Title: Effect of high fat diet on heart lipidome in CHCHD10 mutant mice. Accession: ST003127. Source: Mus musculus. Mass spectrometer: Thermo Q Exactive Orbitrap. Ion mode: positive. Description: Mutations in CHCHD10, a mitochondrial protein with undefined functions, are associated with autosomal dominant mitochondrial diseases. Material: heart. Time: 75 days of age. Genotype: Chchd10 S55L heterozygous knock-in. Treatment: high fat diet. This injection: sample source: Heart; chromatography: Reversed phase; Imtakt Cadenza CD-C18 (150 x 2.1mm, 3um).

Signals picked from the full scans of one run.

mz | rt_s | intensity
328.357 | 1240 | 2.2e5
704.558 | 1241 | 4.9e6
920.641 | 1241 | 1.1e6
892.678 | 1243 | 2.4e6
828.587 | 1243 | 1.9e6
828.691 | 1243 | 1.2e6
836.168 | 1243 | 1.0e6
874.699 | 1243 | 4.3e5
918.695 | 1243 | 3.4e5
736.544 | 1243 | 2.8e5
746.605 | 1244 | 1.6e6
775.669 | 1244 | 1.4e6
903.654 | 1244 | 7.7e5
1022.750 | 1244 | 7.4e5
744.206 | 1244 | 5.5e5
739.607 | 1244 | 4.8e5
897.636 | 1244 | 3.4e5
1121.994 | 1244 | 2.6e5
1191.779 | 1245 | 7.5e5
866.662 | 1246 | 4.2e6
872.636 | 1246 | 6.5e5
738.601 | 1246 | 6.2e5
808.660 | 1246 | 5.4e5
647.501 | 1246 | 3.2e5
819.694 | 1247 | 2.3e6
802.677 | 1247 | 1.6e6
385.273 | 1247 | 1.2e6
645.544 | 1247 | 7.2e5
752.594 | 1247 | 6.6e5
588.557 | 1248 | 3.0e6
642.545 | 1248 | 1.7e6
587.551 | 1248 | 4.5e5
871.618 | 1248 | 2.4e5
552.608 | 1250 | 5.7e6
604.578 | 1250 | 4.8e6
839.697 | 1250 | 2.0e6
569.540 | 1250 | 1.8e6
846.621 | 1250 | 1.7e6
345.327 | 1250 | 8.5e5
886.587 | 1250 | 6.2e5
648.555 | 1250 | 5.2e5
806.642 | 1250 | 4.3e5
612.546 | 1251 | 1.8e6
609.534 | 1251 | 1.3e6
706.573 | 1251 | 9.7e5
668.561 | 1251 | 8.0e5
598.541 | 1251 | 7.4e5
878.638 | 1251 | 7.0e5
770.650 | 1251 | 6.9e5
918.760 | 1251 | 5.5e5
807.573 | 1251 | 3.7e5
723.509 | 1251 | 2.5e5
868.677 | 1252 | 3.7e6
896.636 | 1252 | 7.5e5
633.617 | 1252 | 4.8e5
845.721 | 1252 | 4.1e5
751.630 | 1252 | 3.5e5
783.610 | 1253 | 3.5e6
732.586 | 1253 | 3.3e6
808.621 | 1253 | 1.7e6
1198.088 | 1253 | 1.2e6
732.626 | 1253 | 1.2e6
712.612 | 1253 | 7.9e5
996.735 | 1253 | 7.3e5
869.611 | 1253 | 3.7e5
827.574 | 1253 | 2.6e5
810.151 | 1254 | 1.3e6
877.639 | 1254 | 8.7e5
625.507 | 1254 | 4.0e5
827.672 | 1254 | 3.5e5
603.495 | 1254 | 3.0e5
766.535 | 1254 | 2.8e5
867.609 | 1254 | 2.7e5
563.503 | 1254 | 2.3e5
823.161 | 1255 | 7.1e5
490.425 | 1255 | 4.9e5
755.578 | 1255 | 4.4e5
762.638 | 1255 | 4.0e5
996.583 | 1255 | 2.5e5
880.614 | 1255 | 2.3e5
894.628 | 1257 | 1.9e6
568.567 | 1257 | 1.6e6
738.624 | 1257 | 1.5e6
826.572 | 1257 | 4.8e5
590.548 | 1257 | 4.7e5
910.600 | 1257 | 3.3e5
695.518 | 1257 | 2.2e5
864.646 | 1258 | 1.0e6
776.639 | 1258 | 5.9e5
553.390 | 1258 | 4.7e5
996.310 | 1258 | 4.2e5
631.469 | 1258 | 4.1e5
743.580 | 1258 | 3.9e5
809.587 | 1258 | 3.5e5
603.532 | 1258 | 2.7e5
794.649 | 1258 | 2.2e5
920.642 | 1259 | 7.8e5
800.554 | 1259 | 3.5e5
733.517 | 1259 | 3.4e5
712.585 | 1260 | 2.0e6
